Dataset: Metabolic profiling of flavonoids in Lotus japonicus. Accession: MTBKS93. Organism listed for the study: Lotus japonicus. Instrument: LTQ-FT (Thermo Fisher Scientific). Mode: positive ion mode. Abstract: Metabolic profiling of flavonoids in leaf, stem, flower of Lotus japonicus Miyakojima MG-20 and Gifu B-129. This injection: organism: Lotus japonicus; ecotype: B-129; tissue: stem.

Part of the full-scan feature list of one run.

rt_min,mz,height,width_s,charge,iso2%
31.57,865.2371,2.6e4,12,-,-
31.57,573.2289,1.5e4,17,1,-
31.57,953.1946,1.3e4,8,-,-
31.57,1115.9933,8.2e3,10,-,-
31.58,451.1234,3.1e4,10,1,-
31.58,1083.2579,2.0e4,9,1,25
31.60,579.1706,2.8e4,9,1,-
31.60,473.1053,2.6e4,12,1,-
31.60,289.0706,1.3e4,11,-,-
31.62,866.2403,1.0e4,10,-,-
31.62,886.2602,9.8e3,8,1,-
31.62,923.2211,8.6e3,7,-,-
31.63,555.1706,3.2e4,8,1,-
31.63,930.2835,8.8e3,5,-,-
31.65,380.0321,1.1e4,39,-,-
31.68,562.1527,3.5e4,9,1,-
31.68,378.1182,2.2e4,9,-,-
31.68,480.1606,2.1e4,8,1,34
31.68,540.1710,2.0e4,10,1,-
31.68,510.1790,1.5e4,8,1,-
31.68,1019.3306,9.9e3,6,1,-
31.68,240.0843,9.6e3,8,2,-
31.70,309.9974,1.8e4,7,-,-
31.70,609.2673,1.4e4,74,-,-
31.71,465.1027,2.2e4,7,1,-
31.71,657.1658,1.6e4,7,1,-
31.73,863.2208,1.7e4,13,1,-
31.73,774.2814,1.2e4,8,1,-
31.73,578.1840,1.1e4,8,-,-
31.73,1090.3202,9.8e3,14,-,-
31.76,757.2181,1.8e4,14,1,-
31.76,635.1484,1.1e4,20,-,-
31.76,316.5716,9.9e3,8,2,-
31.78,841.2393,3.7e4,10,1,-
31.78,303.0497,9.1e3,3,-,-
31.80,1223.3191,2.6e4,12,1,-
31.80,449.1007,2.1e4,4,-,-
31.80,1241.2896,1.7e4,13,-,-
31.80,1284.2307,1.6e4,15,1,61
31.80,631.1375,1.2e4,5,-,-
31.80,1277.2385,1.0e4,15,-,-
31.80,1241.7913,9.6e3,12,-,-
31.80,224.5531,8.3e3,11,-,-
31.81,935.7121,3.2e4,16,1,-
31.81,612.1409,2.8e4,5,-,-
31.81,936.2135,1.7e4,16,2,-
31.83,204.0554,2.7e4,10,-,-
31.83,204.0539,2.6e4,11,-,-
31.83,611.1910,1.5e4,11,1,24
31.83,611.1134,1.1e4,12,1,-
31.83,611.2005,8.8e3,7,-,-
31.83,478.9865,8.6e3,15,-,-
31.84,378.0351,3.6e4,53,1,-
31.84,449.1009,2.6e4,8,1,-
31.84,1246.3039,1.7e4,16,-,-
31.84,303.0498,1.7e4,5,-,-
31.84,224.5548,1.0e4,9,-,-
31.84,649.1163,1.0e4,19,1,-
31.86,812.9905,2.7e4,15,1,-
31.86,306.5827,1.8e4,12,-,-
31.86,1221.2614,1.3e4,11,-,-
31.86,224.5538,9.1e3,12,-,-
31.87,434.2745,9.1e3,9,-,-
31.89,1275.2328,2.4e4,16,1,-
31.89,308.0006,1.7e4,6,-,-
31.89,674.1305,1.6e4,19,-,-
31.89,480.9839,1.4e4,15,-,-
31.89,672.1329,1.2e4,20,-,-
31.89,676.1281,1.1e4,15,-,-
31.89,820.9787,1.0e4,16,-,-
31.89,1287.2244,1.0e4,16,-,-
31.91,621.6492,2.1e4,16,2,-
31.91,1240.2861,1.8e4,13,2,-
31.91,309.9975,1.8e4,36,-,-
31.91,380.0322,1.3e4,20,-,-
31.91,621.6387,1.0e4,16,-,-
31.91,1259.2691,9.7e3,14,1,-
31.92,1283.2270,2.4e4,16,-,-
31.92,1219.4331,1.1e4,20,1,-
31.92,642.1170,9.3e3,12,2,-
31.94,638.1204,1.9e4,16,2,-
31.94,895.3487,1.1e4,11,-,-
31.94,316.5734,8.4e3,10,2,-
31.95,316.5722,1.2e4,20,-,-
31.97,366.0840,9.1e3,11,-,-
31.99,271.1879,2.8e4,32,1,-
31.99,657.1661,2.6e4,8,1,-
32.02,821.2109,2.6e4,8,1,-
32.02,867.2125,2.0e4,11,1,-
32.02,1113.2319,1.0e4,8,1,-
32.02,419.2501,9.5e3,7,-,-
32.09,696.2430,2.9e4,9,1,6
32.09,450.1579,8.1e3,7,-,-
32.13,536.2270,1.3e4,9,1,-
32.14,562.1527,2.8e4,10,1,-
32.14,378.1181,1.7e4,9,1,-
32.16,602.0841,8.5e3,8,-,-
32.18,235.1803,2.2e4,15,-,-
32.18,537.1898,2.0e4,10,1,-
32.18,540.1709,1.8e4,9,1,-
32.21,271.1877,2.6e4,12,-,-
32.21,795.3322,9.2e3,8,-,-
32.23,1124.6362,9.8e3,43,-,-
32.24,308.0005,1.9e4,23,-,-
32.26,422.2019,2.4e4,9,-,-
32.26,540.9467,9.6e3,36,-,-
32.28,427.1573,2.1e4,9,1,-
32.29,809.3112,1.9e4,8,1,-
32.33,249.2059,2.0e4,71,-,-
32.34,842.2334,8.4e3,8,-,-
32.36,773.2128,9.1e3,8,-,-
32.38,378.0350,3.3e4,36,-,-
32.38,627.1552,1.9e4,9,1,-
32.38,540.6120,1.1e4,14,-,-
32.41,235.1802,2.2e4,7,-,-
32.41,561.8393,1.1e4,40,2,-
32.43,810.3909,1.1e4,41,2,-
32.46,380.0320,1.1e4,35,1,-
32.46,896.2810,9.8e3,16,-,-
32.46,520.2287,8.6e3,20,-,-
32.48,249.2059,1.6e4,18,-,-
32.52,271.1878,2.8e4,23,1,-
32.52,308.0007,1.8e4,14,-,-
32.55,944.2624,1.8e4,6,1,-
32.56,304.0524,1.2e4,4,-,-
32.56,644.3119,1.0e4,11,-,-
32.56,260.1128,8.8e3,5,-,-
32.58,948.6723,3.7e4,11,1,-
32.58,946.2240,2.9e4,12,-,-
32.58,484.5777,1.6e4,15,2,-
32.58,1447.2089,9.8e3,11,-,-
32.58,951.1261,8.4e3,11,-,-
32.60,1111.2523,3.1e4,11,-,-
32.60,995.1066,2.3e4,12,-,-
32.60,929.1971,2.2e4,11,1,-
32.60,954.1872,1.4e4,13,-,-
32.60,967.1559,1.1e4,13,-,-
32.60,1417.2497,9.4e3,11,-,-
32.60,243.5420,9.2e3,16,-,-
32.60,717.6284,9.2e3,11,-,-
32.61,1180.7196,1.8e4,10,1,-
32.61,812.9901,1.8e4,18,-,-
32.61,985.1218,1.6e4,12,1,-
32.61,503.0583,1.5e4,14,-,-
32.61,1143.1881,9.0e3,10,-,-
32.63,475.5905,3.4e4,13,2,-
32.63,674.1303,1.3e4,18,-,-
32.63,710.2587,9.2e3,14,-,-
32.64,484.0760,3.5e4,15,-,-
32.64,1073.3746,2.8e4,15,1,24
32.64,235.1803,2.3e4,16,1,-
32.64,463.1234,2.1e4,13,1,60
32.64,1112.2555,1.4e4,11,-,-
32.64,1181.2213,1.3e4,8,-,-
32.66,630.2436,3.3e4,8,1,-
32.66,233.0532,3.3e4,11,-,-
32.66,487.0764,2.3e4,18,-,-
32.66,953.1531,1.7e4,13,1,-
32.66,996.1099,1.3e4,12,-,-
32.66,232.5553,8.3e3,14,-,-
32.66,491.5592,8.1e3,10,-,-
32.68,233.0542,2.1e4,7,-,-
32.68,475.5842,1.6e4,13,2,-
32.68,476.0920,1.5e4,13,-,-
32.68,823.3262,1.3e4,7,-,-
32.68,243.5429,9.9e3,17,2,-
32.68,463.0870,8.5e3,13,-,-
32.68,317.0641,8.4e3,11,-,-
32.69,492.0628,1.1e4,12,2,-
32.71,947.2276,1.2e4,12,-,-
32.71,817.9880,1.1e4,23,-,-
32.71,550.2426,1.0e4,5,-,-
32.72,235.1803,2.5e4,18,-,-
32.72,303.0458,1.5e4,3,-,-
32.72,716.2686,8.1e3,8,-,-
32.74,867.2124,3.4e4,13,1,16
32.74,271.1878,2.9e4,16,-,-
32.74,308.0005,2.0e4,42,-,-
32.76,773.2133,1.2e4,8,-,-
32.76,562.2128,8.5e3,7,-,-
32.76,513.1964,8.5e3,8,-,-
32.79,969.1004,1.2e4,10,1,-
32.81,536.2269,1.2e4,11,-,-
32.81,477.0682,1.1e4,8,-,-
32.81,977.0960,8.6e3,7,1,-
32.82,857.2701,1.8e4,11,1,-
32.82,702.1080,1.0e4,9,2,-
32.84,657.1658,2.5e4,10,1,-
32.84,232.5525,9.1e3,8,-,-
32.86,225.5419,2.3e4,13,2,-
32.86,901.1656,1.1e4,7,-,-
32.86,461.5748,9.7e3,8,2,-
32.86,695.6021,9.5e3,8,-,-
32.87,470.0605,1.6e4,9,2,-
32.87,955.0850,1.3e4,9,1,-
32.87,319.0407,8.3e3,10,-,-
32.89,309.9976,1.9e4,30,-,-
32.89,963.0795,1.2e4,8,1,-
32.89,451.0970,8.9e3,11,-,-
32.90,1059.3589,1.5e4,11,1,-
32.90,695.1000,1.4e4,9,-,-
32.90,625.1760,1.4e4,8,1,-
32.92,611.1602,2.9e4,10,-,-
32.92,1099.2162,1.5e4,10,1,-
32.92,474.0722,1.3e4,11,-,-
32.92,313.5792,8.8e3,6,-,-
32.94,550.2855,9.7e3,6,-,-
32.96,225.5444,1.8e4,6,-,-
32.96,313.5779,9.7e3,11,2,-
32.96,936.2368,8.2e3,8,1,-
32.97,649.1371,3.5e4,10,1,-
32.97,271.1877,2.6e4,6,-,-
32.97,914.2549,2.5e4,8,1,-
32.97,612.1636,9.5e3,9,-,-
33.00,249.2057,2.0e4,7,-,-
33.02,1155.2746,1.3e4,9,1,-
33.02,1053.2095,1.1e4,4,-,-
33.04,666.2322,3.2e4,8,1,-
33.04,271.1879,2.6e4,18,-,-
33.04,1067.2266,1.5e4,5,1,-
33.04,677.1685,8.6e3,5,-,-
33.05,1183.2740,2.3e4,7,1,-
33.05,475.1446,1.0e4,10,-,-
33.05,467.1160,9.7e3,7,-,-
33.05,1235.3297,9.5e3,5,-,-
33.05,600.1236,8.4e3,6,-,-
33.07,445.1341,2.2e4,10,1,-
33.07,897.2015,1.2e4,5,2,-
33.07,1229.2271,1.2e4,14,1,-
33.07,681.2767,9.2e3,8,-,-
33.07,598.6461,9.0e3,14,2,-
33.07,1162.2948,8.3e3,10,-,-
33.09,621.1815,2.7e4,9,1,-
33.09,581.1294,1.9e4,6,1,-
33.09,820.9789,1.0e4,14,-,-
33.10,309.9976,2.0e4,20,-,-
33.10,674.1305,1.3e4,16,-,-
33.10,291.0741,1.2e4,10,-,-
33.10,672.1331,1.1e4,16,-,-
33.10,1237.2215,8.5e3,14,1,-
33.10,478.9865,8.5e3,15,-,-
33.12,812.9905,2.6e4,14,1,-
33.12,713.1924,2.1e4,6,1,-
33.12,480.9840,1.0e4,13,-,-
33.12,743.2033,8.1e3,10,-,-
33.13,433.1064,2.1e4,10,1,-
33.13,1197.2392,1.4e4,14,-,-
33.13,216.5574,9.1e3,11,2,-
33.13,615.1178,9.0e3,9,-,-
33.13,1227.2788,8.3e3,13,-,-
33.15,818.9818,3.5e4,14,1,-
33.15,757.2186,3.2e4,8,1,-
33.15,1189.3240,2.2e4,12,1,23
33.15,298.5849,1.3e4,6,-,-
33.15,1201.2897,1.1e4,12,2,-
33.15,1207.3540,9.9e3,12,-,-
33.17,308.0005,2.0e4,23,-,-
33.17,817.9887,1.9e4,14,-,-
33.17,1208.2968,1.1e4,8,1,-
33.17,287.0550,1.0e4,8,-,-
33.17,622.6270,8.5e3,9,-,-
33.18,308.5759,9.9e3,8,2,-
33.20,911.2185,3.0e4,10,2,-
33.20,1243.2425,2.8e4,13,1,32
33.20,605.6540,2.1e4,13,2,-
33.20,1206.3505,2.0e4,11,-,-
33.20,904.2103,2.0e4,14,2,-
33.20,1255.2350,1.2e4,11,1,-
33.20,626.1224,1.1e4,5,2,-
33.20,605.6431,8.4e3,11,1,-
33.21,512.3429,3.1e4,8,1,-
33.21,1203.4390,1.6e4,14,1,-
33.21,633.1217,1.5e4,15,-,-
33.21,1208.7991,1.4e4,11,1,-
33.21,249.2059,1.3e4,8,-,-
33.23,614.1393,3.5e4,12,2,-
33.23,1251.2369,2.3e4,14,1,70
33.23,607.1315,1.7e4,15,2,-
33.23,622.1259,1.6e4,10,-,-
33.23,308.5745,1.4e4,15,-,-
33.23,1001.3494,1.2e4,8,1,-
33.23,358.0868,8.9e3,8,-,-
33.24,676.3382,8.2e3,10,-,-
33.28,607.2019,8.5e3,10,1,-
33.29,249.2058,1.8e4,7,-,-
33.29,536.2270,1.4e4,9,-,-
33.29,647.1944,8.6e3,16,1,-
33.31,235.1804,2.2e4,21,1,-
33.31,309.9975,2.0e4,22,-,-
33.31,642.2390,9.7e3,14,-,-
33.33,378.0351,3.2e4,30,-,-
33.36,271.1877,2.7e4,6,-,-
33.36,561.8394,1.1e4,27,1,-
33.38,714.2598,9.4e3,9,1,-
33.39,235.1803,2.2e4,6,-,-
33.39,304.6408,8.9e3,28,2,-
33.41,249.2058,1.8e4,10,-,-
33.41,786.2809,1.6e4,9,1,-
33.43,589.1913,9.4e3,9,-,-
33.45,480.1684,1.5e4,9,1,-
33.45,540.6119,1.2e4,18,-,-
33.45,643.1500,9.7e3,9,-,-
33.46,727.2075,1.1e4,8,1,-
33.46,481.0974,1.0e4,18,-,-
33.48,271.1878,2.9e4,12,1,-
33.48,1126.6856,8.6e3,22,-,-
33.51,680.2478,1.9e4,9,1,-
33.51,649.1371,1.6e4,7,1,-
33.51,313.5776,9.5e3,6,-,-
33.53,371.1673,1.0e4,8,-,-
33.54,756.3214,3.1e4,28,1,-
33.54,1113.2316,1.9e4,6,1,-
33.56,487.0764,1.8e4,18,-,-
33.56,243.5422,8.8e3,12,2,-
33.58,1447.2106,1.3e4,14,1,52
33.59,948.1387,1.2e4,11,1,-
33.59,996.1097,1.2e4,14,1,-
33.61,949.1756,3.4e4,13,-,-
33.61,1180.7193,2.4e4,13,1,-
33.61,503.0586,1.4e4,17,-,-
33.63,949.6754,1.5e4,12,-,-
33.63,929.1980,1.1e4,14,-,-
33.64,993.1067,3.6e4,14,-,-
33.64,235.1803,2.4e4,16,-,-
33.64,476.0963,1.2e4,8,2,-
33.64,791.1030,8.8e3,15,-,-
33.66,233.0511,2.3e4,11,2,-
33.66,967.1542,1.1e4,13,1,-
33.66,679.2342,9.6e3,9,-,-
33.69,1180.2182,2.2e4,12,1,-
33.69,465.1207,1.3e4,15,-,-
33.69,465.0780,1.2e4,13,-,-
33.69,991.0768,1.1e4,14,-,-
33.70,475.5905,3.2e4,15,2,-
33.70,994.1102,2.5e4,14,1,-
33.70,475.5844,1.5e4,14,-,-
33.70,1417.2505,1.3e4,12,1,-
33.70,491.5592,8.5e3,14,-,-
33.72,233.0541,2.6e4,6,-,-
33.72,243.5427,8.5e3,16,-,-
33.73,1073.3746,2.5e4,17,1,20
33.73,463.0870,8.9e3,12,-,-
33.75,484.0760,3.0e4,17,2,-
33.77,869.2701,1.4e4,10,-,-
33.77,380.0321,1.3e4,76,-,-
33.78,271.1879,3.0e4,18,-,-
33.78,308.0005,2.1e4,12,1,79
33.78,770.3372,1.7e4,30,-,-
33.78,1111.2536,8.9e3,5,-,-
33.78,260.1127,8.7e3,5,-,-
33.80,811.9187,1.7e4,11,-,-
33.80,781.1554,1.5e4,5,-,-
33.80,867.2123,1.2e4,8,-,-
33.80,304.6406,8.3e3,27,-,-
33.82,1113.1798,2.0e4,4,-,-
33.82,1121.1742,1.4e4,4,-,-
33.82,540.6119,1.3e4,8,-,-
33.82,549.1075,1.3e4,3,-,-
33.82,625.1623,9.8e3,7,-,-
33.82,540.6224,8.5e3,4,-,-
33.82,1126.6869,8.4e3,10,-,-
33.83,846.1868,2.0e4,4,2,-
33.83,617.1324,1.4e4,4,-,-
33.83,1241.3166,1.1e4,4,-,-
33.83,579.1496,1.1e4,8,-,-
33.83,1119.7243,8.7e3,6,-,-
33.86,614.6408,2.2e4,5,-,-
33.86,1209.8021,1.4e4,15,-,-
33.86,1227.2792,1.2e4,15,-,-
33.86,1256.2380,9.5e3,5,-,-
33.86,1213.2607,9.0e3,17,-,-
33.86,1245.2476,8.7e3,17,-,-
33.88,817.9886,2.7e4,14,-,-
33.88,605.6597,1.6e4,9,2,-
33.88,820.9792,1.5e4,15,-,-
33.89,812.9904,3.1e4,17,1,-
33.89,819.9857,1.3e4,16,-,-
33.89,320.5852,1.0e4,11,2,-
33.89,622.6271,9.1e3,10,-,-
33.91,376.0380,3.6e4,45,-,-
33.91,1189.3236,2.8e4,15,-,-
33.91,633.1216,1.7e4,18,-,-
33.91,216.5560,1.2e4,14,2,-
33.91,298.0913,9.6e3,12,-,-
33.93,287.0550,2.1e4,10,-,-
33.93,479.1186,1.9e4,11,-,-
33.93,449.1079,1.2e4,6,-,-
33.93,311.9947,9.5e3,20,-,-
33.94,741.2237,2.5e4,9,-,-
33.94,298.5854,2.3e4,8,-,-
33.94,216.5572,1.5e4,11,2,-
33.94,480.9839,1.3e4,15,-,-
33.94,320.5865,1.3e4,12,-,-
33.94,592.6767,1.2e4,8,-,-
33.94,478.9863,1.1e4,18,-,-
33.94,597.6667,9.7e3,7,2,-
33.94,597.6761,9.5e3,7,-,-
33.96,235.1804,3.2e4,24,-,-
33.96,663.1530,1.7e4,17,1,-
33.96,1257.3111,1.4e4,9,1,-
